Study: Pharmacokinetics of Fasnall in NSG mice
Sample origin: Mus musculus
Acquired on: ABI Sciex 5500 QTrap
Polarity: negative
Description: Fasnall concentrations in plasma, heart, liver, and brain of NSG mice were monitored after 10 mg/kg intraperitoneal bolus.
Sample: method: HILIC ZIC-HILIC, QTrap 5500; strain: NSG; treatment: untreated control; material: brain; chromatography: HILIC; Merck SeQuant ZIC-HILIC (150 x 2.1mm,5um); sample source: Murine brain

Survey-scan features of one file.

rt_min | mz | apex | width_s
0.77 | 253.217 | 1.1e3 | 6
1.34 | 255.230 | 2.3e6 | 14
1.34 | 253.217 | 2.6e5 | 16
1.37 | 269.249 | 8.2e4 | 16
1.42 | 227.202 | 8.1e4 | 16
1.47 | 143.108 | 6.3e4 | 13
1.59 | 78.960 | 2.9e2 | 16
1.67 | 78.960 | 6.4e2 | 7
2.43 | 227.202 | 2.3e3 | 18
2.47 | 78.960 | 8.8e2 | 6
2.50 | 78.960 | 4.1e2 | 8
2.63 | 73.030 | 5.6e4 | 18
2.63 | 88.052 | 1.7e4 | 32
3.07 | 87.009 | 1.3e7 | 17
3.07 | 71.014 | 2.7e5 | 12
3.31 | 59.015 | 1.2e5 | 26
3.34 | 59.014 | 9.4e5 | 24
3.37 | 62.033 | 3.5e6 | 75
3.58 | 44.998 | 1.4e6 | 121
3.71 | 147.045 | 1.7e5 | 14
4.37 | 78.960 | 7.1e3 | 4
4.44 | 408.011 | 4.4e2 | 6
4.52 | 78.960 | 5.3e4 | 12
4.54 | 78.960 | 4.8e4 | 7
4.76 | 120.012 | 2.5e4 | 10
4.76 | 78.960 | 4.2e3 | 4
4.85 | 408.011 | 4.6e2 | 14
4.97 | 120.012 | 2.5e4 | 6
5.10 | 120.012 | 3.9e4 | 6
5.24 | 78.960 | 1.5e3 | 7
5.27 | 78.960 | 4.5e3 | 7
5.32 | 78.960 | 1.8e4 | 10
5.38 | 408.011 | 1.6e4 | 8
5.41 | 78.960 | 1.8e4 | 7
5.43 | 78.960 | 2.1e4 | 8
5.43 | 408.011 | 1.1e4 | 10
5.52 | 78.960 | 8.3e3 | 10
5.55 | 120.012 | 1.5e4 | 7
5.60 | 78.960 | 1.9e3 | 7
5.63 | 78.960 | 3.0e3 | 7
5.63 | 408.011 | 1.4e3 | 7
5.69 | 79.957 | 2.4e3 | 11
5.85 | 120.012 | 1.2e4 | 17
5.95 | 272.900 | 2.1e4 | 12
6.01 | 73.033 | 2.6e4 | 14
6.01 | 87.009 | 2.0e3 | 20
6.05 | 408.011 | 3.0e3 | 14
6.15 | 78.960 | 3.1e4 | 8
6.15 | 408.011 | 1.5e4 | 12
6.18 | 102.056 | 8.2e6 | 12
6.18 | 128.035 | 2.1e6 | 10
6.18 | 78.960 | 2.5e4 | 10
6.35 | 79.957 | 1.0e7 | 16
6.38 | 78.960 | 2.4e3 | 6
6.41 | 272.900 | 1.6e3 | 14
6.48 | 88.040 | 3.7e6 | 12
6.48 | 115.004 | 9.6e5 | 12
6.58 | 78.960 | 1.6e3 | 8
6.65 | 73.033 | 4.6e5 | 12
6.65 | 99.009 | 5.9e4 | 12
6.68 | 120.012 | 3.3e4 | 8
6.79 | 78.960 | 6.6e2 | 8
6.85 | 120.012 | 3.6e4 | 8
6.99 | 78.960 | 1.0e3 | 10
7.09 | 78.960 | 4.2e2 | 19
7.13 | 408.011 | 3.0e2 | 23
7.16 | 115.004 | 3.1e6 | 11
7.20 | 71.014 | 1.1e6 | 11
7.27 | 115.004 | 3.3e6 | 13
7.27 | 71.014 | 7.6e5 | 9
7.27 | 408.011 | 3.0e2 | 9
7.55 | 120.012 | 9.3e3 | 17
8.39 | 71.014 | 1.5e4 | 20
8.51 | 173.009 | 9.5e4 | 38
8.57 | 111.009 | 1.1e6 | 35
